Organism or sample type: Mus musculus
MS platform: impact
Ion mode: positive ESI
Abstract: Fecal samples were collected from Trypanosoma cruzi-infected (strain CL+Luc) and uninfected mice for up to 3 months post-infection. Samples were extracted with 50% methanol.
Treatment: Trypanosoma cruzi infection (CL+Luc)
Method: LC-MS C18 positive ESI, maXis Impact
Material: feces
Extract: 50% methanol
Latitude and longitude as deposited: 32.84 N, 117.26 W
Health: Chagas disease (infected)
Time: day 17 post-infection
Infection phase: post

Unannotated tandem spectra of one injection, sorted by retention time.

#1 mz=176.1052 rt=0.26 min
[70.0702, 999]
[113.0750, 414]
[98.0648, 163]
[87.0479, 107]
[116.0748, 92]
[130.0987, 74]
[84.0841, 71]
[84.0482, 70]
[119.0224, 68]
[159.0727, 54]
[71.0738, 51]
[128.1111, 51]
[149.0334, 51]
[173.0323, 49]

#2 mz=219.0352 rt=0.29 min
[147.0181, 999]
[119.0228, 840]
[129.0073, 546]
[101.0129, 477]
[131.0225, 283]
[161.0332, 254]
[137.0334, 242]
[143.0238, 226]
[113.0120, 168]
[149.0331, 155]
[162.9977, 144]
[173.0337, 110]
[84.0863, 106]
[121.0203, 87]

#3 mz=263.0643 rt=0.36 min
[122.0753, 999]
[190.9925, 673]
[144.0516, 469]
[218.9867, 441]
[162.9979, 288]
[147.0185, 238]
[119.0226, 216]
[173.0329, 199]
[161.0339, 147]
[192.9920, 147]
[172.9830, 143]
[98.9797, 136]
[229.0456, 133]
[155.0232, 121]

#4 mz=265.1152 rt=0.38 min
[122.0752, 999]
[144.0518, 432]
[190.9926, 391]
[218.9864, 214]
[162.9973, 171]
[147.0175, 122]
[173.0330, 118]
[119.0228, 101]
[191.9934, 98]
[192.9903, 88]
[98.9801, 85]
[161.0329, 82]
[172.9818, 73]
[129.0069, 72]

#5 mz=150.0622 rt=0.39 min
[105.0078, 999]
[86.9975, 975]
[84.0492, 578]
[123.0178, 572]
[128.0236, 495]
[146.0322, 273]
[68.9869, 253]
[110.0133, 238]
[100.0292, 210]
[106.0082, 183]
[118.0390, 162]
[82.0175, 149]
[96.9931, 126]
[87.9985, 108]

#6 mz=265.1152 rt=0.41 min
[122.0752, 999]
[144.0517, 490]
[190.9922, 223]
[218.9878, 125]
[173.0335, 117]
[119.0240, 102]
[81.0504, 92]
[162.9975, 91]
[147.0174, 87]
[98.9795, 86]
[161.0332, 84]
[189.0385, 80]
[137.0500, 79]
[192.9905, 74]

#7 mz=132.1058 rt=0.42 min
[86.1010, 999]
[84.0858, 176]
[70.0701, 133]
[69.0763, 65]
[87.1005, 61]
[105.0069, 55]
[86.0783, 54]
[84.0470, 47]

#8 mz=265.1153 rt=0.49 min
[122.0747, 999]
[144.0516, 468]
[137.1120, 451]
[132.1063, 359]
[137.0493, 334]
[86.1005, 323]
[221.1688, 309]
[218.9886, 208]
[190.9918, 182]
[98.9794, 174]
[84.0841, 162]
[136.0661, 147]
[173.0333, 144]
[147.0164, 125]

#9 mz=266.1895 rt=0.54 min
[137.1116, 999]
[221.1690, 835]
[122.0758, 610]
[136.0653, 405]
[266.1897, 373]
[98.9801, 342]
[137.0492, 282]
[144.0519, 206]
[218.9871, 200]
[84.0846, 165]
[110.0748, 156]
[162.9972, 139]
[190.9906, 137]
[222.1716, 136]

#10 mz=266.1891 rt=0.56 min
[221.1686, 999]
[137.1110, 943]
[122.0754, 737]
[136.0661, 624]
[266.1903, 537]
[144.0518, 325]
[137.0496, 304]
[98.9792, 287]
[218.9884, 232]
[84.0858, 173]
[190.9909, 170]
[110.0750, 168]
[147.0166, 140]
[152.0600, 125]

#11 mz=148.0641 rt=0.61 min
[84.0491, 999]
[84.0849, 676]
[86.9984, 142]
[105.0069, 135]
[123.0209, 78]
[105.0465, 61]
[96.9944, 57]
[98.9809, 51]
[130.0514, 49]
[133.0550, 49]

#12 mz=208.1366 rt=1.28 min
[174.9893, 999]
[162.0581, 670]
[184.9728, 441]
[146.0644, 372]
[156.9791, 231]
[144.0493, 224]
[128.0529, 206]
[103.0593, 171]
[148.0426, 149]
[116.0542, 113]
[131.0535, 102]
[120.9581, 83]
[176.9885, 79]
[158.9935, 71]

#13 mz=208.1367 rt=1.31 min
[174.9882, 999]
[162.0586, 701]
[184.9722, 448]
[156.9790, 373]
[144.0481, 359]
[146.0629, 341]
[138.9680, 248]
[103.0586, 214]
[84.9645, 159]
[148.0425, 115]
[107.0547, 92]
[158.9925, 90]
[176.9827, 90]
[128.0538, 81]

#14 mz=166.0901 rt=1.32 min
[120.0848, 999]
[103.0584, 759]
[84.9638, 570]
[102.9743, 183]
[142.9898, 181]
[105.0486, 118]
[91.0591, 106]
[133.9824, 88]
[93.0747, 85]
[145.0567, 70]
[121.0897, 65]
[120.9811, 62]
[79.0589, 55]
[107.0533, 55]

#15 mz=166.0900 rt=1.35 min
[120.0846, 999]
[103.0584, 668]
[84.9640, 526]
[142.9885, 197]
[102.9727, 127]
[105.0465, 96]
[133.9844, 88]
[91.0572, 76]
[121.0896, 74]
[79.0568, 61]
[104.0631, 55]
[93.0731, 49]
[95.0523, 49]
[128.0528, 47]

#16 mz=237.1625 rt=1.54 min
[234.9545, 999]
[107.0531, 501]
[216.9462, 161]
[198.9334, 109]
[220.1364, 72]
[186.9399, 69]
[203.9421, 63]
[201.9311, 59]
[169.9371, 58]
[183.9156, 57]
[168.9303, 51]
[204.9456, 45]
[200.9430, 44]

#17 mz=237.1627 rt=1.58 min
[234.9552, 999]
[107.0535, 629]
[216.9433, 237]
[198.9316, 167]
[203.9429, 155]
[169.9352, 112]
[220.1352, 92]
[186.9372, 82]
[201.9251, 76]
[204.9518, 66]
[213.9242, 59]
[84.0848, 56]
[237.1643, 56]
[168.9275, 52]

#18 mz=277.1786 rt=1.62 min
[234.9547, 999]
[252.9641, 305]
[136.0793, 185]
[100.0794, 175]
[216.9442, 168]
[118.0896, 157]
[235.9541, 152]
[236.9546, 92]
[116.0751, 77]
[198.9334, 76]
[119.0532, 60]
[253.9655, 50]
[70.0700, 40]

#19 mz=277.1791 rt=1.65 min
[234.9548, 999]
[252.9643, 269]
[100.0795, 267]
[136.0798, 247]
[118.0901, 196]
[216.9427, 141]
[198.9337, 130]
[236.9535, 104]
[235.9547, 101]
[119.0547, 71]
[91.0592, 62]
[116.0736, 55]
[86.1012, 42]
[169.9353, 41]

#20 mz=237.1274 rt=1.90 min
[234.9554, 999]
[216.9431, 215]
[169.9372, 144]
[120.0849, 141]
[198.9349, 127]
[203.9408, 78]
[201.9263, 69]
[167.9211, 58]
[174.9877, 53]
[149.0681, 49]
[235.1499, 45]
[183.9163, 42]
[185.9310, 42]

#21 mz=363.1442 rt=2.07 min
[304.0964, 999]
[278.1158, 402]
[260.1069, 304]
[305.1002, 120]
[279.1216, 92]
[144.0854, 88]
[86.0411, 81]
[337.2018, 78]
[336.9152, 73]
[338.9131, 68]
[261.1087, 66]
[178.1388, 65]
[150.0579, 58]
[110.0747, 57]

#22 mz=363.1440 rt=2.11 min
[304.0953, 999]
[278.1173, 372]
[260.1061, 238]
[86.0396, 128]
[305.0947, 122]
[150.0598, 93]
[111.0602, 91]
[232.1112, 86]
[176.0727, 82]
[86.1011, 82]
[144.0840, 79]
[84.0862, 72]
[285.1022, 66]
[323.8760, 59]

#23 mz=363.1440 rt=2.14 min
[304.0959, 999]
[278.1166, 505]
[260.1063, 364]
[86.0399, 165]
[305.1023, 128]
[150.0592, 86]
[176.0759, 69]
[231.0826, 65]
[111.0587, 59]
[113.0773, 59]
[337.2052, 53]
[144.0855, 46]
[232.1061, 44]

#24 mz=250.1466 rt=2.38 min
[234.9534, 999]
[137.0641, 677]
[216.9457, 229]
[132.0849, 180]
[84.0831, 174]
[168.0831, 140]
[158.0994, 126]
[235.1472, 123]
[250.1456, 112]
[156.0854, 111]
[144.0811, 107]
[198.9375, 107]
[143.0756, 100]
[172.0792, 97]

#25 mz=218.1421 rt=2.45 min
[144.0852, 999]
[154.1259, 344]
[145.0875, 175]
[143.0766, 123]
[98.9810, 88]
[172.1368, 76]
[84.0857, 46]
[130.0716, 46]
[132.0845, 43]
[155.0572, 43]
[118.0661, 41]

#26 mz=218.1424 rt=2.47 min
[144.0846, 999]
[154.1265, 487]
[143.0751, 122]
[145.0871, 120]
[172.1348, 84]
[130.0696, 70]
[109.1067, 60]
[155.0632, 58]
[142.0675, 48]
[136.1160, 46]
[84.0863, 42]

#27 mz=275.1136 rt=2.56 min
[234.9552, 999]
[252.9657, 282]
[275.1139, 204]
[256.1942, 141]
[184.0785, 139]
[238.1840, 128]
[169.0786, 121]
[220.1736, 105]
[215.0821, 104]
[235.9542, 100]
[216.9467, 97]
[156.0836, 73]
[198.9321, 70]
[107.0519, 63]

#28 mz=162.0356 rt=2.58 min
[116.0534, 999]
[144.0486, 788]
[134.0635, 464]
[89.0426, 426]
[145.0541, 147]
[117.0584, 130]
[107.0538, 124]
[146.0641, 119]
[133.0556, 117]
[106.0686, 91]
[128.0275, 80]
[91.0578, 73]
[117.0359, 65]
[148.0114, 63]

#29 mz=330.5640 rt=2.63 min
[162.0589, 999]
[282.0317, 400]
[238.0421, 151]
[264.0213, 150]
[256.0530, 148]
[163.0619, 100]
[220.0318, 88]
[210.0472, 82]
[254.0368, 73]
[300.0417, 71]
[228.0579, 67]
[202.0217, 60]
[208.0638, 52]
[246.0115, 48]

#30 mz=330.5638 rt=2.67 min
[162.0588, 999]
[282.0316, 387]
[264.0211, 145]
[238.0420, 144]
[256.0528, 139]
[163.0622, 92]
[220.0316, 90]
[254.0371, 79]
[210.0472, 73]
[228.0573, 71]
[300.0421, 67]
[190.0536, 54]
[202.0210, 54]
[246.0108, 51]

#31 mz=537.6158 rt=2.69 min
[162.0588, 999]
[453.0630, 682]
[208.0640, 551]
[282.0315, 533]
[190.0537, 332]
[471.0728, 250]
[264.0212, 172]
[454.0662, 167]
[163.0613, 112]
[300.0416, 92]
[472.0763, 67]
[283.0346, 64]
[246.0109, 61]
[209.0672, 60]

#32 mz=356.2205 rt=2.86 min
[110.0756, 999]
[356.2196, 869]
[310.2159, 433]
[156.0807, 410]
[84.0852, 109]
[162.0598, 82]
[311.2127, 71]
[354.1981, 69]
[116.0744, 52]
[129.1062, 49]
[86.1009, 48]
[336.1936, 45]
[196.1498, 44]
[70.0698, 44]

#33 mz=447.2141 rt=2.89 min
[177.0586, 999]
[145.0317, 311]
[175.0430, 149]
[178.0617, 125]
[311.0913, 96]
[162.0588, 81]
[84.0850, 66]
[86.1002, 61]
[150.0596, 45]
[147.1187, 43]
[129.1063, 40]
[359.1164, 40]

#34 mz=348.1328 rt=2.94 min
[348.1328, 999]
[330.1218, 955]
[132.0486, 510]
[244.1115, 358]
[248.1416, 234]
[129.1065, 205]
[331.1255, 159]
[329.1133, 145]
[328.0085, 126]
[216.1172, 108]
[300.0157, 96]
[84.0848, 91]
[188.0944, 90]
[249.1268, 89]

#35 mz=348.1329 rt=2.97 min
[330.1224, 999]
[348.1327, 907]
[132.0487, 616]
[284.0189, 566]
[248.1426, 457]
[244.1118, 453]
[330.0236, 396]
[146.0645, 366]
[302.0292, 308]
[249.1259, 220]
[129.1057, 212]
[188.0958, 206]
[86.1000, 198]
[331.1289, 185]

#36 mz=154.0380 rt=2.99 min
[128.0535, 999]
[146.0636, 716]
[129.0512, 242]
[117.0591, 135]
[145.0568, 117]
[105.0499, 70]
[130.0680, 63]
[118.0699, 56]
[144.0480, 54]
[132.0468, 46]

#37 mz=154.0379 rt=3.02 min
[128.0536, 999]
[146.0637, 709]
[129.0557, 254]
[132.0478, 137]
[117.0602, 80]
[145.0546, 80]
[147.0673, 72]
[130.0677, 49]
[144.0478, 41]

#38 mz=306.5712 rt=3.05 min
[146.0638, 999]
[266.0370, 352]
[238.0415, 263]
[248.0263, 164]
[220.0313, 149]
[240.0577, 140]
[202.0210, 94]
[147.0668, 91]
[222.0460, 91]
[128.0535, 74]
[192.0687, 60]
[284.0463, 56]
[204.0361, 54]
[174.0586, 47]

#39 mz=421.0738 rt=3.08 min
[266.0371, 999]
[248.0262, 385]
[230.0450, 273]
[238.0410, 155]
[214.0504, 152]
[284.0470, 151]
[146.0641, 144]
[240.0585, 133]
[267.0396, 129]
[230.0161, 115]
[222.0474, 98]
[220.0312, 85]
[162.0597, 84]
[421.0703, 72]

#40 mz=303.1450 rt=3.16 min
[159.0957, 999]
[231.1239, 604]
[303.1449, 587]
[132.0850, 402]
[170.0645, 180]
[186.1076, 167]
[184.0918, 137]
[130.0685, 129]
[144.0858, 122]
[160.0987, 116]
[114.0588, 110]
[266.0341, 109]
[257.1064, 95]
[116.0739, 88]

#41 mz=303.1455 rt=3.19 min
[159.0957, 999]
[231.1239, 338]
[132.0844, 304]
[303.1450, 270]
[130.0688, 175]
[170.0634, 139]
[144.0842, 114]
[160.0998, 87]
[116.0740, 79]
[70.0705, 76]
[184.0898, 67]
[142.0695, 66]
[84.0854, 62]
[114.0613, 62]

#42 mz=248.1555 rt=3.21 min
[225.0946, 999]
[155.1219, 593]
[112.1160, 243]
[210.0712, 156]
[226.0973, 150]
[113.0746, 128]
[84.0853, 124]
[107.0532, 122]
[131.0528, 108]
[91.0587, 101]
[120.0609, 89]
[119.0529, 76]
[182.0766, 72]
[179.0885, 68]

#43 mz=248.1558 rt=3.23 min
[225.0945, 999]
[155.1221, 587]
[112.1165, 242]
[210.0708, 150]
[226.0977, 142]
[107.0533, 141]
[84.0855, 136]
[131.0533, 117]
[91.0584, 113]
[120.0612, 109]
[113.0747, 107]
[182.0771, 97]
[223.0311, 84]
[103.0579, 82]

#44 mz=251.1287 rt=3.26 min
[223.0320, 999]
[241.0416, 798]
[225.0942, 764]
[226.0978, 596]
[155.1219, 494]
[205.0217, 362]
[107.0531, 291]
[112.1156, 270]
[84.0857, 242]
[156.1260, 217]
[209.0424, 194]
[131.0537, 187]
[210.0728, 167]
[187.0336, 164]

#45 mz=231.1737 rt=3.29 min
[72.0856, 999]
[86.1012, 598]
[132.1056, 119]
[121.0688, 118]
[220.0298, 92]
[105.0717, 80]
[84.0860, 78]
[202.0217, 73]
[133.1065, 62]
[146.0661, 61]
[87.0492, 50]
[175.0311, 49]
[158.0993, 47]
[155.1186, 47]

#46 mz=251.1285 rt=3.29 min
[223.0319, 999]
[241.0419, 721]
[226.0964, 631]
[205.0219, 462]
[225.0952, 442]
[137.1109, 386]
[155.1211, 344]
[234.9554, 343]
[107.0536, 309]
[120.0592, 224]
[84.0843, 206]
[91.0572, 183]
[187.0321, 163]
[211.0759, 163]

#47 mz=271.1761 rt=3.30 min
[107.0534, 999]
[155.1215, 474]
[150.0709, 461]
[112.1159, 380]
[191.0743, 361]
[165.0948, 250]
[84.0854, 208]
[163.0797, 188]
[135.0473, 157]
[206.1213, 137]
[113.0746, 116]
[148.0554, 104]
[151.0778, 103]
[129.1435, 90]

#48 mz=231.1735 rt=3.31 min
[72.0858, 999]
[86.1010, 364]
[132.1050, 106]
[146.0624, 70]
[220.0291, 56]
[91.0571, 48]
[133.1060, 47]
[211.0807, 45]
[157.0214, 45]

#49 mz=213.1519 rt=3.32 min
[135.1206, 999]
[93.0741, 297]
[107.0888, 188]
[79.0584, 143]
[133.1046, 109]
[91.0584, 90]
[105.0481, 60]
[136.1228, 57]
[149.1348, 52]
[105.0740, 51]
[83.0532, 49]
[97.0688, 48]
[95.0524, 48]

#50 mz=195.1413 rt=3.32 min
[135.1204, 999]
[93.0741, 263]
[107.0891, 205]
[79.0584, 193]
[133.1056, 159]
[91.0586, 115]
[105.0486, 97]
[105.0748, 73]
[147.0682, 68]
[81.0736, 67]
[131.0895, 53]
[95.0538, 52]
[135.0483, 45]
[136.1243, 45]

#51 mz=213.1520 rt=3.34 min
[135.1209, 999]
[93.0743, 283]
[133.1055, 192]
[79.0589, 177]
[107.0898, 173]
[105.0740, 96]
[91.0588, 84]
[83.0532, 63]
[136.1250, 61]
[81.0737, 59]
[105.0498, 51]
[151.1146, 45]

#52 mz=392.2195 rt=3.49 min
[319.1747, 999]
[199.1477, 845]
[98.1005, 707]
[171.1530, 371]
[86.1011, 245]
[120.0858, 138]
[155.1214, 117]
[88.0801, 97]
[200.1516, 96]
[166.0900, 93]
[320.1807, 85]
[99.1047, 80]
[181.1372, 77]
[235.1213, 66]

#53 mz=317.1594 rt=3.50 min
[245.1396, 999]
[317.1591, 772]
[287.0464, 205]
[177.0585, 97]
[86.0996, 85]
[246.1474, 85]
[162.0583, 82]
[175.0863, 70]
[107.0902, 70]
[159.0956, 64]
[149.0650, 61]
[144.0823, 56]
[123.0467, 56]
[145.0332, 55]

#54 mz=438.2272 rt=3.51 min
[206.1212, 999]
[132.0692, 490]
[147.0479, 233]
[245.1533, 228]
[277.1924, 202]
[294.2201, 195]
[425.2449, 136]
[205.1374, 134]
[86.1010, 130]
[107.0531, 129]
[220.1369, 120]
[276.2100, 102]
[86.0647, 102]
[350.1435, 71]

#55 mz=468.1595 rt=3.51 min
[468.1596, 999]
[206.1212, 219]
[236.1316, 159]
[455.2536, 67]
[116.0743, 49]
[137.0635, 49]
[162.0791, 43]
[120.0845, 37]
[86.1009, 35]
[235.1474, 34]
[324.2294, 34]
[107.0522, 34]
[250.1487, 34]
[136.0811, 34]

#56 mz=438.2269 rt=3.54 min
[206.1210, 999]
[147.0477, 781]
[201.0588, 434]
[323.0940, 348]
[204.1056, 340]
[256.0647, 322]
[294.2209, 295]
[277.1951, 271]
[132.0696, 244]
[422.1631, 210]
[72.0855, 112]
[245.1521, 112]
[298.1101, 111]
[86.1009, 103]

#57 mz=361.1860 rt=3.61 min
[289.1651, 999]
[361.1857, 630]
[290.1674, 107]

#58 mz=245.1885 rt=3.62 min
[86.1009, 999]
[107.0898, 311]
[163.1524, 207]
[121.1036, 205]
[69.0741, 130]
[91.0589, 118]
[95.0890, 114]
[93.0736, 107]
[191.1468, 98]
[238.0428, 93]
[81.0748, 91]
[132.1077, 91]
[109.1047, 84]
[135.1211, 70]

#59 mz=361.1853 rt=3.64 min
[289.1653, 999]
[361.1861, 671]
[290.1679, 120]

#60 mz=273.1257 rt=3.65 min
[162.0587, 999]
[234.9551, 469]
[84.0853, 288]
[220.0336, 192]
[273.1265, 183]
[202.0212, 145]
[252.9641, 143]
[144.0848, 137]
[264.0214, 135]
[107.0520, 115]
[200.1462, 107]
[168.0843, 103]
[144.0490, 90]
[238.0440, 89]

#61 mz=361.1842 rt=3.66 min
[289.1649, 999]
[361.1846, 689]
[290.1698, 126]
[86.1016, 112]
[137.0639, 83]
[136.0789, 60]
[110.0743, 57]
[147.1180, 56]
[84.0854, 51]
[130.0703, 48]
[121.1043, 46]
[359.1759, 44]
[256.0508, 44]
[315.1123, 42]

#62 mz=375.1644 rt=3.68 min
[303.1436, 999]
[375.1647, 620]
[120.0850, 294]
[86.0990, 153]
[263.1390, 145]
[304.1455, 135]
[373.2557, 120]
[84.0841, 116]
[245.1338, 113]
[160.0793, 111]
[70.0700, 103]
[130.0889, 87]
[145.1055, 87]
[116.0747, 84]

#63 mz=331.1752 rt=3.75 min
[259.1542, 999]
[331.1747, 828]
[260.1590, 115]

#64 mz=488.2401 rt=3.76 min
[166.0532, 999]
[488.2398, 302]
[138.0580, 219]
[295.1680, 149]
[122.0639, 141]
[108.0489, 108]
[170.1208, 102]
[243.0897, 102]
[167.0550, 99]
[126.0589, 94]
[120.0845, 77]
[181.1012, 45]
[251.1452, 43]
[86.1016, 42]

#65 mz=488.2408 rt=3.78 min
[166.0536, 999]
[243.0914, 238]
[488.2399, 222]
[138.0588, 204]
[122.0634, 139]
[167.0571, 121]
[295.1676, 117]
[108.0482, 110]
[181.1002, 93]
[170.1220, 89]
[120.0843, 83]
[126.0587, 83]
[86.1014, 69]
[233.1296, 63]

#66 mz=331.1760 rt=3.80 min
[331.1756, 999]
[259.1553, 969]
[269.1931, 157]
[260.1584, 89]
[287.2036, 88]
[241.1996, 51]
[251.1845, 49]
[109.1059, 45]
[105.0733, 41]
[273.1724, 41]

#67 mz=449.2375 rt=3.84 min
[377.2172, 999]
[449.2381, 846]
[378.2200, 184]
[146.0856, 59]
[180.1040, 54]
[159.0967, 52]

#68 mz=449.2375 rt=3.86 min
[377.2163, 999]
[449.2373, 856]
[378.2188, 165]
[159.0961, 68]
[180.1048, 60]
[120.0858, 55]
[146.0845, 55]
[110.0761, 42]

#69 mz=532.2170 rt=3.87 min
[532.2175, 999]
[120.0851, 49]
[156.0801, 48]
[206.1212, 48]
[163.1270, 39]
[305.0934, 39]
[530.2076, 37]
[110.0759, 36]
[450.2956, 33]
[86.1008, 30]
[116.0765, 30]
[180.1073, 27]
[132.0663, 27]
[529.2737, 26]

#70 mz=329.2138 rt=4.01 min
[145.1055, 999]
[257.1108, 958]
[131.0884, 807]
[107.0527, 630]
[105.0719, 577]
[133.1057, 574]
[81.0752, 567]
[95.0910, 545]
[154.0541, 539]
[170.0858, 536]
[119.0887, 526]
[144.0852, 526]
[107.0891, 523]
[124.0789, 514]

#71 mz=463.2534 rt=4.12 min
[463.2537, 999]
[391.2322, 973]
[156.0804, 214]
[392.2361, 197]
[110.0760, 146]
[150.0623, 125]
[344.1759, 122]
[133.0357, 71]
[104.0567, 68]
[192.1054, 64]
[461.2978, 56]
[461.2490, 42]

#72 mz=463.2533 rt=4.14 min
[463.2537, 999]
[391.2336, 803]
[156.0806, 369]
[344.1754, 344]
[110.0752, 245]
[150.0626, 219]
[392.2375, 218]
[133.0359, 130]
[192.1068, 119]
[343.1648, 70]
[461.2896, 70]
[104.0574, 62]
[420.2846, 57]
[285.1594, 54]

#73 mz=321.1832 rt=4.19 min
[150.0950, 999]
[136.0795, 769]
[108.0847, 725]
[168.1056, 632]
[148.0793, 536]
[194.0842, 410]
[178.0905, 365]
[166.0899, 315]
[126.0951, 294]
[196.0991, 230]
[83.0896, 162]
[134.0630, 137]
[149.0855, 101]
[275.1781, 76]

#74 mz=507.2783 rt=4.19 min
[507.2782, 999]
[435.2585, 614]
[382.2628, 125]
[436.2606, 107]
[221.1592, 91]
[505.3119, 62]
[202.1110, 55]
[383.2633, 43]
[126.0269, 40]
[204.0888, 36]
[180.1049, 35]
[267.1719, 35]
[437.2622, 33]
[184.1010, 32]

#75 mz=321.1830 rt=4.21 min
[150.0952, 999]
[108.0853, 959]
[136.0792, 923]
[168.1050, 771]
[148.0800, 648]
[194.0848, 477]
[178.0891, 406]
[126.0956, 348]
[166.0905, 332]
[196.0992, 273]
[83.0918, 249]
[134.0647, 160]
[176.0742, 118]
[151.0986, 104]

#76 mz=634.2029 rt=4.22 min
[536.2366, 999]
[537.2399, 302]
[534.2214, 134]
[554.2468, 93]
[538.2373, 87]

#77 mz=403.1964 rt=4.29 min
[331.1762, 999]
[403.1971, 914]
[332.1793, 144]
[345.1931, 131]
[273.1687, 97]

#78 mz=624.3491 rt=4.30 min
[466.2361, 999]
[467.2422, 589]
[468.2480, 333]
[591.3201, 318]
[592.3232, 130]
[373.1775, 117]
[343.1678, 106]
[469.2532, 87]
[465.2241, 76]
[344.1754, 69]
[464.2197, 68]
[394.2164, 56]
[622.0287, 50]
[438.2058, 40]

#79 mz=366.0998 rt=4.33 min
[241.0422, 999]
[327.0573, 961]
[223.0344, 395]
[297.0433, 283]
[239.0245, 262]
[309.0451, 260]
[364.2550, 239]
[205.0213, 238]
[315.0533, 227]
[351.0554, 219]
[343.0843, 210]
[341.0750, 187]
[124.0793, 186]
[144.0850, 186]

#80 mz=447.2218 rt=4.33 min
[447.2239, 999]
[375.2025, 959]
[369.0679, 209]
[376.2035, 188]
[387.0774, 177]
[250.1461, 107]
[317.1961, 92]
[137.0629, 87]
[351.1864, 62]
[144.1430, 60]
[110.0758, 60]
[267.1750, 59]
[324.1492, 59]
[156.0800, 47]

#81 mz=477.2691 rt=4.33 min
[477.2695, 999]
[405.2480, 746]
[406.2510, 179]
[351.1866, 109]
[369.1967, 86]
[451.1692, 54]
[247.0883, 53]
[225.1645, 46]

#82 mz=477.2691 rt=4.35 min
[477.2698, 999]
[405.2484, 780]
[406.2524, 198]
[351.1897, 74]
[369.1969, 55]
[451.1683, 32]
[247.0880, 32]

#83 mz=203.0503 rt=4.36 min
[164.0345, 999]
[173.0391, 535]
[197.0152, 290]
[182.0451, 238]
[155.0295, 169]
[103.0589, 153]
[150.0391, 148]
[179.0044, 121]
[159.0440, 120]
[91.0602, 117]
[105.0400, 106]
[160.9975, 103]
[115.9817, 74]
[131.0537, 74]

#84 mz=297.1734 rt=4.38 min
[285.1633, 999]
[211.1271, 580]
[124.0808, 425]
[164.0737, 398]
[136.0782, 366]
[271.1471, 323]
[225.1429, 320]
[125.0856, 302]
[283.1458, 267]
[269.1290, 256]
[286.1637, 245]
[270.1386, 233]
[83.0903, 225]
[212.1333, 208]

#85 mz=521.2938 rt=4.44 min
[521.2944, 999]
[449.2740, 514]
[450.2784, 130]
[519.3203, 38]

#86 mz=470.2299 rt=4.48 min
[345.1471, 999]
[346.1509, 225]
[261.1251, 107]
[156.0808, 99]
[468.3103, 81]
[351.1862, 59]
[110.0752, 56]
[247.0899, 43]
[180.1053, 43]
[349.1714, 42]
[367.1823, 41]

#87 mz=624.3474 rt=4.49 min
[466.2357, 999]
[373.1775, 569]
[468.2513, 519]
[467.2408, 403]
[591.3192, 335]
[465.2269, 235]
[464.2205, 226]
[593.3345, 196]
[374.1803, 163]
[499.2685, 154]
[299.1415, 146]
[344.1741, 135]
[589.3013, 128]
[592.3203, 124]

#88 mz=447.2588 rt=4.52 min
[447.2583, 999]
[375.2374, 954]
[376.2408, 231]
[124.0792, 100]
[140.1109, 83]
[253.1961, 65]

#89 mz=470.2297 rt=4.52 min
[345.1468, 999]
[346.1495, 217]
[468.3043, 111]
[110.0759, 61]
[156.0806, 60]
[261.1256, 58]
[351.1861, 55]

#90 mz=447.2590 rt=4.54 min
[375.2376, 999]
[447.2586, 979]
[376.2411, 197]
[124.0801, 74]
[140.1109, 73]

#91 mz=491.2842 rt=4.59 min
[491.2845, 999]
[419.2635, 737]
[420.2669, 181]
[369.1971, 83]
[351.1882, 59]
[489.3177, 54]
[247.0892, 33]
